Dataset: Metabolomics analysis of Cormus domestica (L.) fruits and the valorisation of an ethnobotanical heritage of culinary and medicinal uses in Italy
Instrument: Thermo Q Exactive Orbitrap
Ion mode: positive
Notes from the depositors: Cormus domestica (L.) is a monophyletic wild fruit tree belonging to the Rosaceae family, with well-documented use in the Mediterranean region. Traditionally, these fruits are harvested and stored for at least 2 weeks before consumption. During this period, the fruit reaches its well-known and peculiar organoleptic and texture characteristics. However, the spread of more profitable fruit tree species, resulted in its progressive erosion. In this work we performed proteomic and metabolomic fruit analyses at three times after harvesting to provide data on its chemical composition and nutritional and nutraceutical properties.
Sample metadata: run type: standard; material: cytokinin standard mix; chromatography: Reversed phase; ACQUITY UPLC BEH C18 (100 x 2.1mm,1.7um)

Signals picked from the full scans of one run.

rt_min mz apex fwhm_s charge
4.66 393.209 1.8e6 3 1
4.67 388.254 1.7e6 3 1
4.67 127.075 5.7e5 73 -
4.67 371.228 4.5e5 3 -
4.67 238.201 3.4e5 18 -
4.68 407.189 1.3e6 4 1
4.68 402.233 1.2e6 3 1
4.68 421.168 1.7e6 4 1
4.68 399.186 3.8e5 3 -
4.68 385.207 2.8e5 4 -
4.69 416.213 1.5e6 4 1
4.69 193.143 4.0e5 19 -
4.71 173.985 2.4e6 6 -
4.71 144.982 3.3e5 10 -
4.71 141.959 2.5e6 4 -
4.71 149.023 4.1e5 11 -
4.75 111.044 1.4e6 602 -
4.76 111.023 3.4e5 7 -
4.77 130.056 3.9e5 176 -
4.77 151.075 3.1e5 79 -
4.78 221.078 3.8e5 17 -
4.78 244.154 3.0e5 17 -
4.79 271.115 2.9e5 22 -
4.80 243.120 4.6e5 10 -
4.80 213.110 2.9e5 26 -
4.80 139.075 1.0e6 26 -
4.82 181.083 1.2e6 23 -
4.83 141.959 2.5e6 7 -
4.84 235.094 3.0e5 20 -
4.85 149.023 3.7e5 1 -
4.86 255.120 2.8e5 29 -
4.88 111.023 3.1e5 6 -
4.89 217.107 6.0e5 8 -
4.89 262.165 3.6e5 14 -
4.89 153.034 1.4e6 322 -
4.90 143.034 9.7e5 9 -
4.90 274.165 4.1e5 13 -
4.93 437.236 2.0e6 2 1
4.93 239.089 2.0e6 14 -
4.93 432.280 1.7e6 3 1
4.94 141.959 2.4e6 3 -
4.94 451.215 1.3e6 2 1
4.94 415.254 4.5e5 3 -
4.94 429.232 2.8e5 2 -
4.94 460.239 1.6e6 3 1
4.94 446.259 1.2e6 3 1
4.95 465.194 1.7e6 3 1
4.95 443.212 3.3e5 3 -
4.96 246.133 3.0e5 12 -
4.96 111.023 2.8e5 3 -
4.96 141.959 2.3e6 2 -
4.96 223.094 8.4e5 61 -
4.96 251.089 6.0e5 13 -
4.96 183.062 4.2e5 45 -
4.96 361.147 3.7e5 3 -
4.97 173.985 2.6e6 16 -
4.99 188.128 1.6e6 3 -
4.99 142.123 5.5e5 3 -
5.00 202.144 5.3e5 3 -
5.00 233.186 3.1e5 3 -
5.00 143.034 9.0e5 2 -
5.01 111.023 3.0e5 3 -
5.01 144.982 3.1e5 12 -
5.02 301.127 6.8e5 3 2
5.02 241.081 4.2e5 7 -
5.04 265.147 6.3e5 11 -
5.04 319.011 3.2e5 10 -
5.04 250.128 2.9e5 10 -
5.04 303.039 9.7e5 10 -
5.04 149.023 4.2e5 62 -
5.07 173.985 2.4e6 2 -
5.07 243.072 8.5e5 10 -
5.07 198.128 5.9e5 9 -
5.07 155.070 3.3e5 14 -
5.07 116.107 4.9e5 77 -
5.07 111.023 3.2e5 5 -
5.07 123.044 3.0e5 4 -
5.07 144.982 2.9e5 3 -
5.08 162.991 1.7e6 264 -
5.08 125.986 1.3e6 20 -
5.09 111.117 3.4e5 26 -
5.10 309.056 4.0e5 10 -
5.10 181.047 3.1e5 9 -
5.11 143.034 9.0e5 2 -
5.11 459.147 3.3e5 9 -
5.11 347.131 5.0e5 11 -
5.13 248.113 3.7e5 11 -
5.14 143.034 8.9e5 3 -
5.14 259.152 3.6e5 12 -
5.16 481.262 1.3e6 3 1
5.16 459.280 3.7e5 2 -
5.17 476.306 1.3e6 3 1
5.17 495.241 1.3e6 3 1
5.17 490.286 1.2e6 3 1
5.17 473.259 2.9e5 2 -
5.17 504.265 1.4e6 3 1
5.18 509.220 2.0e6 3 1
5.18 487.238 3.6e5 2 -
5.18 157.978 3.0e5 335 -
5.20 173.985 2.4e6 6 -
5.20 143.034 9.6e5 4 -
5.20 125.986 1.3e6 7 -
5.20 243.120 6.4e5 8 -
5.23 123.044 3.6e5 13 -
5.24 400.218 3.0e5 2 -
5.24 405.173 3.0e5 3 -
5.25 172.133 1.2e6 14 -
5.26 141.958 2.4e6 8 -
5.28 194.115 4.8e5 10 -
5.28 155.070 3.8e5 18 -
5.28 139.039 3.0e5 34 -
5.29 143.034 9.9e5 10 -
5.29 182.190 6.0e5 6 -
5.31 173.985 2.4e6 1 -
5.34 173.985 2.6e6 3 -
5.36 520.333 1.0e6 3 1
5.36 525.288 1.0e6 3 1
5.36 338.147 6.4e5 3 -
5.36 503.306 3.0e5 2 -
5.37 539.267 9.6e5 3 1
5.37 281.128 3.3e5 2 -
5.37 534.312 9.3e5 2 1
5.37 157.086 2.8e5 24 -
5.38 548.291 1.1e6 2 1
5.39 553.246 1.5e6 3 1
5.39 531.264 2.8e5 2 -
5.39 173.985 2.6e6 2 -
5.39 288.118 4.6e5 3 -
5.40 181.122 4.5e5 18 -
5.43 141.958 2.4e6 3 -
5.43 301.128 3.6e5 2 -
5.43 173.985 2.6e6 5 -
5.44 221.114 4.3e5 29 -
5.44 195.063 4.9e5 17 -
5.45 155.070 3.5e5 19 -
5.47 251.125 1.0e6 8 1
5.47 213.146 3.2e5 9 -
5.48 274.201 3.0e5 8 -
5.48 181.029 9.6e5 311 -
5.49 215.127 4.0e5 4 -
5.49 444.244 3.0e5 2 -
5.49 232.154 8.3e5 17 -
5.49 246.170 3.7e5 13 -
5.49 232.169 3.2e5 4 -
5.50 97.065 4.6e5 11 -
5.51 141.959 2.4e6 4 -
5.51 163.075 7.3e5 11 -
5.51 186.185 3.3e5 11 -
5.53 260.186 1.8e6 8 -
5.53 253.141 1.0e6 9 -
5.53 94.955 3.5e5 286 -
5.53 143.034 9.3e5 10 -
5.54 173.985 2.6e6 8 -
5.54 215.126 4.0e5 35 -
5.54 123.044 3.5e5 103 -
5.54 265.105 3.0e5 24 -
5.54 178.159 3.7e5 6 -
5.54 296.152 3.4e5 2 -
5.55 564.359 6.7e5 3 -
5.55 569.314 5.4e5 3 -
5.56 583.293 5.8e5 3 -
5.56 303.141 5.7e5 3 -
5.56 578.338 5.5e5 2 -
5.56 332.113 3.4e5 2 -
5.56 597.273 7.3e5 3 1
5.56 592.317 5.8e5 3 1
5.57 310.131 9.9e5 2 2
5.57 143.034 9.2e5 2 -
5.60 249.110 4.6e5 17 -
5.60 271.151 4.3e5 19 -
5.63 141.958 2.3e6 4 -
5.64 161.060 4.4e5 26 -
5.65 143.034 9.3e5 5 -
5.65 174.149 7.1e5 7 -
5.65 196.131 5.9e5 8 -
5.66 156.138 2.9e5 8 -
5.67 251.089 2.7e5 7 -
5.68 230.144 6.6e5 11 -
5.68 338.147 1.6e6 3 1
5.68 360.129 5.1e5 3 -
5.69 207.159 1.3e6 9 -
5.69 143.034 8.3e5 2 -
5.69 252.217 8.2e5 9 -
5.69 263.125 3.7e5 10 -
5.69 165.091 2.8e5 51 -
5.70 219.026 6.8e5 211 -
5.71 141.959 2.2e6 4 -
5.71 318.165 4.4e5 2 -
5.72 173.985 2.7e6 6 -
5.72 322.677 5.5e5 2 -
5.72 315.687 4.4e5 2 -
5.72 608.385 3.1e5 2 -
5.72 622.364 3.1e5 2 -
5.73 329.666 6.5e5 2 -
5.73 325.154 5.1e5 3 -
5.73 354.126 3.6e5 3 -
5.73 641.299 3.5e5 2 -
5.73 332.144 7.5e5 3 2
5.74 141.958 2.5e6 2 -
5.75 262.165 4.8e5 5 -
5.75 109.101 1.8e6 28 1
5.75 125.986 1.8e6 35 -
5.75 141.091 8.7e5 79 -
5.75 187.133 5.3e5 13 -
5.75 295.152 4.9e5 11 -
5.75 173.117 4.8e5 11 -
5.76 267.120 1.7e6 4 1
5.76 103.075 1.2e6 86 -
5.76 215.070 6.1e5 7 -
5.76 199.144 5.0e5 6 -
5.76 237.052 4.1e5 6 -
5.77 251.125 1.2e6 9 1
5.77 262.201 4.1e5 5 -
5.78 139.039 3.2e5 28 -
5.78 141.958 2.2e6 2 -
5.78 239.125 2.0e6 6 1
5.78 253.104 6.4e5 13 -
5.78 202.180 4.1e5 9 -
5.79 342.264 1.2e6 5 1
5.80 197.078 9.8e5 14 -
5.82 173.985 2.8e6 2 -
5.82 141.958 2.6e6 5 -
5.82 208.191 1.1e6 9 -
5.83 180.159 5.1e5 8 -
5.83 233.115 4.0e5 7 -
5.83 182.023 4.0e5 244 -
5.84 193.123 2.9e5 6 -
5.85 251.185 1.1e6 8 1
5.86 143.034 8.5e5 8 -
5.86 164.136 4.8e5 9 -
5.87 179.107 4.8e5 9 -
5.87 351.680 5.5e5 2 2
5.87 337.700 4.6e5 2 2
5.87 344.690 4.5e5 2 -
5.88 376.139 3.1e5 2 -
5.88 128.980 1.1e6 284 -
5.88 354.157 5.6e5 3 -
5.88 205.083 5.1e5 10 -
5.88 347.168 4.5e5 3 -
5.88 340.178 3.5e5 3 -
5.89 125.096 1.0e6 15 -
5.89 215.158 3.6e5 3 -
5.89 107.070 1.1e6 12 -
5.90 173.985 2.8e6 7 -
5.90 141.958 2.4e6 2 -
5.90 137.132 7.3e5 9 -
5.90 143.034 8.7e5 5 -
5.92 295.152 7.4e5 4 -
5.92 237.149 6.5e5 3 -
5.92 300.217 4.4e5 3 -
5.93 277.141 1.3e6 3 1
5.93 186.149 3.0e5 23 -
5.93 280.212 3.0e5 5 -
5.93 156.042 4.8e5 249 -
5.93 235.154 4.1e5 6 -
5.93 239.104 3.2e5 13 -
5.94 133.101 8.5e5 15 -
5.94 141.958 2.6e6 3 -
5.94 101.060 9.0e5 371 -
5.94 214.180 5.8e5 11 -
5.95 183.078 1.3e6 6 -
5.95 246.206 9.4e5 9 -
5.95 83.085 6.3e5 106 -
5.95 199.094 3.4e5 8 -
5.95 285.101 2.8e5 13 -
5.95 191.104 1.3e6 14 -
5.95 205.061 7.2e5 6 -
5.95 105.070 3.5e5 16 -
5.96 143.034 8.4e5 1 -
5.97 201.088 6.5e5 6 -
5.97 211.133 4.4e5 5 -
5.98 171.149 1.8e6 8 -
5.98 161.096 1.5e6 6 -
5.98 127.075 4.3e5 10 -
5.99 143.034 8.8e5 7 -
6.00 255.084 4.1e5 4 -
6.00 141.959 2.2e6 4 -
6.00 359.713 4.1e5 3 -
6.00 369.180 3.8e5 2 -
6.00 357.236 2.8e5 2 -
6.01 149.023 5.0e5 16 -
6.01 366.703 3.6e5 2 -
6.01 362.191 2.9e5 2 -
6.01 376.170 4.6e5 3 -
6.02 373.693 3.7e5 2 2
6.02 193.131 4.9e5 8 -
6.05 153.127 7.0e5 34 -
6.07 141.958 2.6e6 3 -
6.07 253.141 1.0e6 12 -
6.08 127.075 3.8e5 3 -
6.08 123.080 1.2e6 10 -
6.09 141.959 2.7e6 4 -
6.09 183.099 3.8e5 9 -
6.09 139.039 3.0e5 33 -
6.09 193.120 2.9e5 22 -
6.09 237.110 1.5e6 8 -
6.09 143.034 8.4e5 3 -
6.09 135.117 3.6e5 36 -
6.09 241.104 2.9e5 6 -
6.09 271.115 2.8e5 10 -
6.10 197.114 9.9e5 6 -
6.11 174.149 4.6e5 11 -
6.12 157.122 7.2e5 7 -
6.13 253.105 1.0e6 6 -
6.13 381.726 3.9e5 3 -
6.13 384.204 3.3e5 2 -
6.14 213.109 5.0e5 7 -
6.14 233.078 4.3e5 5 -
6.14 276.181 3.4e5 6 -
6.14 125.986 2.2e6 22 -
6.15 224.126 2.7e5 4 -
6.18 149.023 3.9e5 3 -
6.18 309.167 2.8e5 6 -
6.19 246.170 3.5e5 5 -
6.19 274.201 3.5e5 9 -
6.20 129.091 9.9e5 7 -
6.20 164.143 3.2e5 6 -
6.20 267.120 2.2e6 4 1
6.20 251.125 2.2e6 6 1
6.20 258.206 1.3e6 4 1
6.20 230.175 7.3e5 4 -
6.21 167.107 2.1e6 4 1
6.21 121.101 8.6e5 5 -
6.21 195.138 1.5e6 4 -
6.21 213.149 9.5e5 4 -
6.22 235.154 1.4e6 3 -
6.22 252.180 1.1e6 3 -
6.22 145.086 1.0e6 3 -
6.22 280.212 1.5e6 3 1
6.22 233.076 3.2e5 4 -
6.23 153.091 6.9e5 20 -
6.23 206.139 5.5e5 4 -
6.23 189.112 5.0e5 4 -
6.23 171.102 3.7e5 4 -
6.23 217.143 1.5e6 4 1
6.23 203.128 8.6e5 4 -
6.23 170.117 3.1e5 7 -
6.24 285.167 5.0e5 4 -
6.24 192.099 4.3e5 6 -
6.25 143.034 7.1e5 3 -
6.25 127.075 4.0e5 34 -
6.25 229.141 1.7e6 4 1
6.25 207.159 5.5e5 4 -
6.25 252.217 3.5e5 4 -
6.27 125.986 2.2e6 7 -
6.27 163.039 5.6e5 8 -
6.27 249.110 5.2e5 6 -
6.27 217.047 4.1e5 6 -
6.28 249.146 4.7e5 5 -
6.29 209.153 3.2e5 12 -
6.30 141.959 2.6e6 4 -
6.30 261.146 3.2e5 6 -
6.30 241.104 1.6e6 4 1
6.30 115.075 9.2e5 80 -
6.30 143.034 7.6e5 2 -
6.31 130.123 3.5e5 13 -
6.33 141.958 2.6e6 2 -
6.33 213.112 1.9e6 3 1
6.33 230.139 1.3e6 3 -
6.33 227.126 7.6e5 6 -
6.33 279.090 3.8e5 4 -
6.33 258.170 2.7e5 3 -
6.34 143.034 8.5e5 3 -
6.34 240.196 4.9e5 5 -
6.35 127.112 7.7e5 6 -
6.35 233.094 3.9e5 5 -
6.35 173.977 4.5e5 285 -
6.36 125.986 2.3e6 6 -
6.36 171.979 9.9e5 276 -
6.36 197.114 7.2e5 9 -
6.38 211.133 6.1e5 4 -
6.38 149.023 3.9e5 13 -
6.39 192.175 6.3e5 4 -
6.39 143.034 7.4e5 3 -
6.39 233.115 5.5e5 4 -
6.40 125.986 2.4e6 3 -
6.40 222.056 4.9e5 4 -
6.40 200.074 4.4e5 4 -
6.42 209.078 1.9e6 6 1
6.42 186.149 6.1e5 5 -
6.42 143.034 7.0e5 2 -
6.43 125.986 2.7e6 2 -
6.45 278.211 6.8e5 3 -
6.45 301.162 3.0e5 9 -
6.46 293.136 9.2e5 7 -
6.47 125.986 2.7e6 2 -
6.47 211.094 2.6e6 4 1
6.47 203.128 8.5e5 4 -
6.47 165.088 3.5e5 6 -
6.48 189.112 7.5e5 4 -
6.48 143.034 7.3e5 3 -
6.49 236.126 3.1e5 4 -
6.49 141.959 2.6e6 7 -
6.50 145.049 2.7e6 2 -
6.51 143.034 7.6e5 3 -
6.53 125.986 2.5e6 3 -
6.55 200.201 6.9e5 5 -
6.55 297.196 5.8e5 4 1
6.55 213.109 5.2e5 6 -
6.55 241.203 4.9e5 3 -
